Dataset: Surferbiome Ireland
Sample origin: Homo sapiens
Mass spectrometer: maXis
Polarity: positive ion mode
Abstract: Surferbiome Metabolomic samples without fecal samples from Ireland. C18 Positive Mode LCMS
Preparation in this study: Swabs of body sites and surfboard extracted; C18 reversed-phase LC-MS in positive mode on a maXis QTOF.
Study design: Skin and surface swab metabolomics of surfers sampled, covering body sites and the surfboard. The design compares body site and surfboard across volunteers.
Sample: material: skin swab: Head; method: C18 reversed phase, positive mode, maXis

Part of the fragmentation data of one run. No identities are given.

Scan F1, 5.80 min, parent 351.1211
351.1222:999 335.2845:131 151.0967:85 335.2523:78 133.0866:72 151.0710:66 237.1673:59 349.2025:59 185.0918:59 335.1941:56 96.0876:55 175.1163:55 241.0834:54 309.1848:52 82.9118:51 192.1569:51 204.1457:51 333.2069:51 111.1234:49 152.0449:49 187.1147:49 345.1145:49 137.1346:48 165.1370:47 189.1308:47 258.2172:47 292.2474:47 336.2868:47 195.0722:45 305.1995:45 152.0964:43 236.1246:43 331.2353:43 120.0812:43 231.1810:43 140.1069:42

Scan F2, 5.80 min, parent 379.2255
175.0156:999 379.2261:761 249.0887:445 193.0259:305 305.1512:228 323.1594:162 176.0180:129 324.1602:95 194.0279:60 361.2253:53 105.0328:47 222.1523:47 377.2643:46 305.2000:44 221.1373:39 133.0866:38 169.1176:36 145.1060:35 90.9023:35 168.1393:35 231.0933:35 137.1369:34 233.9426:34 109.0668:33 263.2339:33 293.2371:33 361.2659:33 139.1082:33 177.0172:32 241.1575:32 89.0582:31 147.1219:31 207.0930:31 336.1993:31 337.2790:31 344.8080:31

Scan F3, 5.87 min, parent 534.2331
149.0598:999 307.1165:473 193.0859:249 150.0634:161 308.1197:107 351.1440:99 105.0339:86 194.0923:77 227.1261:67 109.0998:67 534.2308:57 325.1225:52 213.1201:51 106.0355:51 499.3292:51 337.1232:50 531.3437:48 532.3174:44 309.1248:43 143.1083:43 519.3010:41 517.3184:41 497.3456:40 147.1168:39 517.3812:39 171.0979:38 311.2576:38 357.2262:38 90.0587:36 99.9803:36 177.1226:35 505.2385:35 95.0865:35 167.0734:35 229.1689:35 352.1423:35

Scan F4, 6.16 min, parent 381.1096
381.1113:999 196.1309:184 203.1721:122 137.0947:113 129.0536:109 379.3114:96 227.2320:89 93.0678:86 124.1246:86 290.1062:86 329.1682:86 305.2156:85 371.2441:85 252.1736:83 379.2069:83 364.2872:82 251.1842:81 235.1627:79 223.1246:78 238.2301:78 140.1065:76 305.1426:75 138.1254:73 379.1612:72 137.1296:71 330.6992:71 133.0633:69 186.0959:69 193.0833:69 363.3090:69 200.1151:68 184.0866:66 379.2753:66 123.0528:65 364.2458:65 259.2076:64

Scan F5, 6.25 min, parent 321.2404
321.2393:999 263.2325:102 319.2548:84 237.0264:82 125.1323:78 243.0286:78 161.1331:74 149.1639:69 203.1782:69 211.1633:69 304.2308:69 190.9408:68 193.1141:68 281.2618:68 291.2185:68 305.2625:68 135.0729:67 139.1450:67 245.2240:67 319.2122:67 115.0721:66 300.6769:66 303.1915:66 221.1549:63 277.1487:62 302.1782:61 303.2298:61 109.0958:60 129.0878:60 97.0956:59 95.0886:56 113.1314:56 165.1318:56 302.2058:56 305.0912:56 277.2155:55

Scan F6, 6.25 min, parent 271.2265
95.0867:999 253.2160:947 217.1974:828 235.2068:811 111.1177:799 123.1182:719 207.2112:691 109.1016:657 125.1323:577 219.2130:497 141.0874:468 237.2283:468 94.0756:463 135.1159:451 97.1007:445 121.0196:411 105.0727:405 151.1525:399 206.1928:388 99.0544:365 124.1293:354 149.1389:348 249.0619:348 249.1529:348 237.2662:343 212.9145:337 107.0829:326 149.0607:326 255.2287:320 83.0022:314 96.0875:314 137.0927:314 237.1121:308 252.2074:308 137.1336:297 147.0809:297

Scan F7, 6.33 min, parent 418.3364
187.0653:999 271.1419:931 169.0500:598 401.3066:576 215.0665:519 159.0643:408 299.2156:340 141.0498:259 327.2168:244 243.1398:166 328.2188:118 402.3074:110 272.1458:107 188.0678:99 197.0506:90 300.2195:70 418.3347:67 123.0332:66 170.0532:63 273.1459:62 416.4465:60 345.2301:58 197.1244:55 301.2224:54 177.1568:54 216.0704:51 402.3587:49 225.1258:44 113.0479:39 383.2999:39 252.0591:35 233.0801:33 403.3098:33 271.2068:33 198.0976:30 231.2158:30

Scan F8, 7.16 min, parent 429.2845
225.0761:999 299.1501:338 179.0696:322 197.0821:285 243.0879:236 281.1376:235 355.2107:205 427.3009:181 226.0759:176 427.3426:171 411.3671:146 180.0760:128 187.1468:122 207.0681:119 413.3208:113 411.3217:106 125.0952:100 97.0719:95 197.1315:95 286.0576:95 169.0551:93 93.0697:89 104.9663:87 217.1874:87 287.2422:87 396.2797:87 147.1143:86 198.0854:86 225.1145:84 177.1331:82 216.1853:82 309.2013:82 393.3479:82 244.0876:80 351.3117:80 141.0941:77

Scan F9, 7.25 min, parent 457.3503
457.3483:999 137.1351:58 325.2881:53 323.2657:50 439.3515:44 201.1286:43 245.2221:41 326.2931:40 139.0098:37 163.0739:37 421.3482:37 455.3434:37 201.1681:36 207.0609:36 95.0845:35 132.1019:35 97.1003:34 121.1012:34 424.3299:34 395.3541:34 159.0777:33 183.1841:33 262.2310:32 241.1536:31 177.0934:31 356.2469:31 437.2953:31 447.3370:31 363.2899:30 183.1394:30 419.3587:30 111.1146:29 221.1809:29 312.1759:29 340.2561:29 99.0106:29

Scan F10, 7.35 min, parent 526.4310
526.4292:999 509.4047:653 510.4053:469 133.0860:340 319.2210:293 279.2257:280 327.1972:257 151.0750:242 333.2784:217 251.2372:214 197.1541:202 523.3559:202 99.0460:194 507.3072:187 139.0757:184 507.3668:179 253.1091:174 167.1018:172 275.1961:172 319.0911:172 222.2083:166 259.1535:166 290.2725:166 139.1179:164 143.0704:164 508.3686:164 123.0441:161 126.1013:159 134.0939:159 183.1405:159 191.1081:159 85.0319:154 223.0684:154 91.0557:151 113.1312:151 209.1278:151

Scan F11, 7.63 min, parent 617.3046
617.3008:999 614.4796:730 315.0977:411 615.4097:359 269.1375:287 337.1095:287 211.1340:258 615.4449:245 614.4208:240 109.1030:229 455.3331:213 614.4117:211 257.2464:209 323.2661:204 615.4830:204 317.1756:202 561.2448:200 579.4349:198 580.4410:193 453.3698:191 427.3475:189 428.3536:182 255.1264:180 615.3975:180 177.1120:177 318.2712:175 369.1522:175 260.8136:168 270.1378:166 430.3855:166 165.0958:162 390.1962:162 306.1436:159 83.0474:157 169.0841:157 249.1838:155

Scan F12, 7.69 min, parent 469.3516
469.3507:999 467.3306:529 451.3467:494 111.0791:400 129.0515:386 143.1060:382 153.0856:382 449.3574:375 453.3322:375 309.2810:354 433.3235:340 130.0900:294 142.1658:294 247.2515:284 133.0886:266 192.1795:249 148.0863:242 211.1398:242 257.2446:242 365.0200:242 452.3781:242 135.0819:238 285.1843:231 426.2305:231 450.3522:228 174.0986:224 269.2280:224 107.0848:221 187.0599:221 297.2313:221 125.0610:217 139.1084:214 355.3286:214 452.1938:214 99.0423:210 213.1108:210

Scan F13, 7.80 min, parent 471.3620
471.3618:999 469.3535:489 427.3507:343 135.0774:300 95.0860:244 123.1146:223 455.3637:223 191.1833:201 163.0893:198 327.2792:189 300.2183:186 115.1146:184 437.3618:174 189.1620:172 301.2124:169 157.0882:165 245.1494:165 175.0982:162 213.1086:162 111.0804:160 121.0960:160 199.1043:160 199.7836:160 240.1764:160 372.3445:160 107.0851:157 205.1947:157 325.1704:157 109.0749:155 132.0998:155 289.2235:155 371.2292:155 456.4183:155 372.2716:152 261.1027:150 441.3499:150

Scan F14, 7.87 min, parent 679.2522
365.1378:999 337.1049:577 366.1385:210 338.1076:175 676.4801:133 313.2678:103 117.0891:87 453.3618:83 648.5120:77 365.3425:66 677.4663:66 336.9027:64 675.4324:64 367.1432:61 429.3392:61 676.4426:60 647.5220:57 474.8146:55 188.0982:54 262.1303:54 221.1133:54 275.1976:52 664.4635:52 133.1005:50 165.1368:50 243.1617:49 516.9863:49 251.8647:48 281.7441:48 287.2292:48 547.4422:48 121.0655:47 665.5195:47 274.1782:47 296.2570:47 300.3632:47

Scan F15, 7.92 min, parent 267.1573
267.1560:999 125.1010:187 92.0218:168 107.0580:163 187.0110:150 145.0123:141 189.1373:138 247.2233:138 249.1493:136 211.0994:126 252.0443:126 151.1537:123 95.0826:116 233.1522:113 203.1387:111 156.9863:96 249.2246:91 157.1208:84 250.1512:79 123.0109:20 157.0087:15

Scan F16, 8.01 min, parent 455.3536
455.3597:999 173.1324:432 453.3560:336 97.1054:321 437.3298:274 245.1902:265 396.3716:240 198.1492:228 422.9667:222 325.2998:219 219.2081:216 385.2275:210 113.0553:207 413.3736:207 441.4005:207 135.1099:200 256.2086:197 179.1802:194 240.1490:194 375.3505:194 108.0726:188 227.1785:188 286.1894:188 201.1122:185 395.3656:185 199.1470:182 247.1700:182 331.3401:182 193.1279:179 204.1853:179 226.1431:179 231.1718:179 153.0908:176 301.2149:176 302.2024:173 321.3181:173

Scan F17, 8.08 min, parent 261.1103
261.1106:999 220.0030:134 177.1146:131 256.8193:131 227.1721:118 208.1006:112 151.1463:110 191.0833:110 243.2265:84 224.2067:82 225.1572:80 192.0132:73 209.1285:67 201.1626:62 242.1767:52 113.1015:47 245.1306:39 133.0106:35 207.1840:11

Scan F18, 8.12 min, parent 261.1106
261.1108:999 207.1329:160 109.0999:123 101.0686:99 148.0830:99 227.1635:96 225.1516:90 143.1062:82 217.0209:74 243.1184:70 181.1187:67 246.8363:61 184.8861:29 170.1842:10 185.1159:10 236.0175:10

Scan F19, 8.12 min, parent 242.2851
242.2863:999 179.2217:180 166.1833:143 173.0539:133 183.0446:116 127.1595:107 225.1039:107 207.1357:101 223.1339:96 201.1065:92 112.0493:88 107.9671:81 187.1472:71 81.0829:13

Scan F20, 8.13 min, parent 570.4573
570.4548:999 157.1211:317 217.1079:281 552.4180:265 133.0845:263 371.2295:244 129.0945:238 193.1215:233 116.0679:222 221.1548:206 264.2311:206 159.1182:203 567.3826:200 177.1159:198 315.2841:198 392.2073:192 115.0728:190 201.1122:187 552.4875:179 127.1438:176 163.1529:176 221.1325:176 227.1844:176 276.1666:176 493.3666:176 534.4144:176 441.3033:173 175.1311:171 255.1151:171 517.4158:171 551.3188:168 211.0997:165 213.1088:165 551.4570:165 152.0767:162 197.0789:162

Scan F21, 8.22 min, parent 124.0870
124.0859:999 111.8871:89

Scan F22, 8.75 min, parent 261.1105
261.1124:999 109.1041:111 207.1357:75 209.1532:67 155.1018:66 244.1236:66 169.0864:56 225.1516:54 140.0785:49 227.1634:49 209.7732:34

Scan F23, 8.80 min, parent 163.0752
163.0782:999 105.0341:931 145.0624:300 153.8242:294 98.9611:268 146.0793:268 147.1866:247 135.0910:242 134.9686:195 84.8669:142 107.0579:137 84.9695:95

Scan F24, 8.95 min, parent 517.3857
517.3854:999 233.1151:275 235.1281:196 307.1084:196 213.1508:172 251.0511:153 232.1305:130 417.2783:130 419.2363:123 163.0800:117 123.1124:112 233.0612:112 475.3212:106 234.1152:103 231.1684:101 321.2786:101 457.0172:100 515.3680:100 261.1412:98 359.3343:96 211.1332:92 515.4138:92 505.8556:89 101.0585:87 125.0632:87 151.1171:87 152.1304:87 227.1363:87 501.3634:87 514.2731:87 233.1406:85 277.1152:85 155.8105:84 197.1205:84 364.1835:84 216.1752:82

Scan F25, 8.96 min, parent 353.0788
351.2152:999 335.1898:322 351.2860:295 335.2883:286 151.0956:259 337.1652:250 230.1480:236 147.1168:232 351.3493:227 119.0767:213 351.1823:209 133.0634:204 334.2110:195 296.1541:186 320.2212:186 153.0955:182 334.3424:182 297.0717:159 252.1264:150 243.0840:114 134.0857:95 351.1183:86 94.9199:77 307.8992:73

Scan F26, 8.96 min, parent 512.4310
142.9383:999 211.1340:327 193.1217:176 160.9491:171 212.1385:129 175.1082:119 165.1257:116 99.0437:112 195.1363:100 177.1290:83 144.9341:75 213.1482:71 117.0528:66 193.1581:65 143.9423:63 229.1931:63 97.0681:62 102.0642:60 195.1560:60 113.0585:59 85.0649:58 135.1044:58 201.0894:58 99.0819:55 101.0805:55 137.0948:53 221.1487:53 133.1010:52 177.1197:52 141.0069:51 181.0891:51 99.0602:51 157.0995:51 167.1455:51 287.2728:50 401.3812:50

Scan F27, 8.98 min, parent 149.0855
149.0849:999 105.0519:429 109.0992:308 122.1126:216 133.0982:196 134.9717:187 122.0906:79

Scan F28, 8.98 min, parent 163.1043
163.1035:999 106.0569:313 109.0941:232 105.0540:195 122.0972:188 145.1144:166

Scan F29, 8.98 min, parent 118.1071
118.1074:999 91.0717:281 101.0758:227

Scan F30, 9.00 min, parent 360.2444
163.1046:999 105.0522:274 164.1087:218 343.2140:54 309.2587:29 118.1427:29 164.1398:28 165.1085:28 191.2130:27 107.0563:25 277.2167:25 84.0141:25 126.0720:24 327.2632:23 159.8213:22 160.9618:22 173.1572:21 293.2641:21 291.2419:20
